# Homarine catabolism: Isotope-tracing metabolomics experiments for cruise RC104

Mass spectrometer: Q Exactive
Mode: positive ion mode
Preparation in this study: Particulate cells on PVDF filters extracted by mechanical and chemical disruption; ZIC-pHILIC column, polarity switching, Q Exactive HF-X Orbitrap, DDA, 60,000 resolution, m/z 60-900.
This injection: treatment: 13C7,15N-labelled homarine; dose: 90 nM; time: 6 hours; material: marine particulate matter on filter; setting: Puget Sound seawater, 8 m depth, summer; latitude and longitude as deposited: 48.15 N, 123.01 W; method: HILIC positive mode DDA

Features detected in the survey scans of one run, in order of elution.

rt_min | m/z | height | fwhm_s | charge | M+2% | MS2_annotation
6.17 | 146.075 | 5.0e7 | 26 | 1 | - |
6.17 | 145.072 | 1.3e7 | 27 | - | - |
6.17 | 145.078 | 7.4e6 | 27 | - | - |
6.17 | 144.069 | 3.1e6 | 26 | - | - |
6.17 | 144.075 | 1.9e6 | 26 | - | - |
6.17 | 143.065 | 1.1e6 | 22 | - | - |
6.17 | 94.066 | 3.0e5 | 26 | 1 | - |
6.17 | 196.108 | 2.3e5 | 23 | 1 | - |
6.17 | 139.052 | 1.4e5 | 22 | - | - |
6.17 | 64.016 | 1.1e5 | 38 | - | - |
6.17 | 141.059 | 8.8e4 | 26 | - | - |
6.17 | 100.079 | 7.9e4 | 23 | - | - |
6.17 | 145.620 | 6.4e4 | 22 | - | - |
6.19 | 203.125 | 1.0e5 | 22 | - | - |
6.19 | 383.399 | 6.1e4 | 292 | - | - |
6.21 | 149.931 | 7.2e4 | 124 | - | - |
6.34 | 90.092 | 6.2e5 | 21 | - | - |
6.38 | 61.040 | 3.8e5 | 19 | - | - |
6.42 | 190.957 | 4.7e5 | 144 | - | - |
6.49 | 194.084 | 1.1e5 | 25 | - | - |
6.52 | 188.958 | 5.0e5 | 149 | - | - |
6.66 | 166.086 | 6.3e5 | 28 | 1 | - | C9H12NO2+
6.66 | 147.931 | 8.1e4 | 126 | - | - |
6.68 | 130.159 | 8.3e5 | 31 | 1 | - |
6.68 | 120.081 | 4.0e5 | 26 | 1 | - |
6.70 | 140.959 | 6.2e4 | 28 | - | - |
6.73 | 118.123 | 4.5e5 | 21 | 1 | - |
6.75 | 100.112 | 7.8e4 | 30 | 1 | - |
6.77 | 174.136 | 6.9e4 | 29 | - | - |
6.85 | 142.086 | 7.5e4 | 29 | - | - |
6.85 | 150.107 | 6.6e4 | 22 | - | - |
7.04 | 137.046 | 7.9e5 | 23 | 1 | - |
7.04 | 182.104 | 1.0e5 | 19 | 1 | - |
7.09 | 99.056 | 9.4e5 | 20 | 1 | - |
7.09 | 157.083 | 9.7e4 | 17 | - | - |
7.11 | 139.073 | 1.4e5 | 20 | 1 | - |
7.23 | 144.102 | 6.7e5 | 20 | 1 | - |
7.26 | 212.139 | 9.6e4 | 22 | 1 | - |
7.33 | 132.102 | 6.1e5 | 34 | 1 | - | C6H14NO2+
7.33 | 128.954 | 1.8e5 | 86 | - | - |
7.33 | 128.070 | 1.4e5 | 19 | - | - |
7.35 | 127.073 | 6.3e6 | 19 | 1 | - |
7.35 | 184.064 | 1.9e5 | 19 | 1 | 6 | C5H14NO4S+
7.40 | 76.076 | 1.7e6 | 18 | 1 | - |
7.40 | 285.144 | 1.0e5 | 24 | 1 | - |
7.51 | 112.051 | 3.0e5 | 38 | 1 | - |
7.51 | 157.097 | 2.1e5 | 19 | 1 | - |
7.56 | 176.086 | 9.4e4 | 18 | - | - |
7.58 | 106.087 | 1.2e5 | 37 | 1 | - |
7.58 | 168.065 | 7.9e4 | 21 | 1 | - |
7.58 | 86.097 | 7.1e4 | 22 | - | - |
7.58 | 160.097 | 6.1e4 | 23 | - | - |
7.63 | 152.071 | 1.1e5 | 19 | 1 | - |
7.78 | 186.944 | 5.8e4 | 106 | - | - |
7.81 | 118.065 | 3.8e5 | 5 | - | - |
7.85 | 118.419 | 1.1e5 | 9 | - | - |
7.85 | 118.062 | 7.2e4 | 12 | - | - |
7.90 | 119.083 | 3.4e5 | 18 | 1 | - |
7.92 | 118.086 | 9.3e7 | 18 | 1 | - |
7.92 | 204.123 | 1.1e5 | 18 | - | - | C9H18NO4+
7.94 | 176.139 | 2.8e5 | 17 | 1 | - | C7H18N3O2+
7.94 | 141.066 | 2.0e5 | 16 | - | - |
7.94 | 86.097 | 1.1e5 | 24 | - | - |
7.94 | 60.064 | 7.5e4 | 35 | - | - |
7.94 | 117.756 | 5.9e4 | 7 | - | - |
7.96 | 62.061 | 2.2e5 | 118 | - | - |
7.96 | 190.107 | 2.0e5 | 170 | 1 | - | C8H16NO4+
7.96 | 64.016 | 9.2e4 | 33 | - | - |
7.96 | 124.100 | 6.2e4 | 18 | - | - |
7.96 | 118.111 | 6.0e4 | 10 | - | - |
7.96 | 101.083 | 5.9e4 | 16 | - | - |
7.98 | 133.072 | 1.3e6 | 19 | 1 | - |
7.98 | 155.054 | 8.4e5 | 18 | 1 | - |
7.98 | 61.040 | 2.9e5 | 15 | - | - |
7.98 | 178.130 | 2.8e5 | 18 | - | - |
7.98 | 124.041 | 2.0e5 | 24 | - | - |
7.98 | 102.128 | 1.2e5 | 21 | - | - |
7.98 | 90.067 | 6.5e4 | 15 | - | - |
8.01 | 117.755 | 1.2e5 | 8 | - | - |
8.01 | 118.419 | 1.1e5 | 6 | - | - |
8.01 | 123.100 | 6.7e4 | 223 | - | - |
8.01 | 118.110 | 5.9e4 | 9 | - | - |
8.12 | 198.076 | 1.5e6 | 19 | 1 | 1 |
8.21 | 137.046 | 9.8e4 | 22 | - | - |
8.30 | 160.097 | 1.5e5 | 21 | 1 | - |
8.30 | 89.108 | 8.1e4 | 157 | - | - |
8.39 | 194.085 | 1.9e5 | 190 | - | - |
8.44 | 138.055 | 6.5e6 | 17 | 1 | - |
8.58 | 82.014 | 6.3e4 | 14 | - | - |
8.60 | 122.006 | 1.4e5 | 80 | - | - |
8.60 | 244.093 | 6.4e4 | 16 | 1 | - |
8.62 | 120.972 | 8.0e4 | 90 | 1 | 16 |
8.62 | 196.083 | 6.2e4 | 16 | 1 | - |
8.64 | 112.051 | 1.2e5 | 16 | 1 | - |
8.66 | 158.154 | 5.0e5 | 34 | - | - |
8.66 | 144.078 | 6.3e4 | 16 | - | - |
8.69 | 143.081 | 9.6e6 | 17 | 1 | - |
8.69 | 97.076 | 4.9e5 | 18 | 1 | - |
8.69 | 181.031 | 1.6e5 | 41 | 1 | 31 |
8.69 | 128.071 | 1.1e5 | 24 | 1 | - | C6H10NO2+
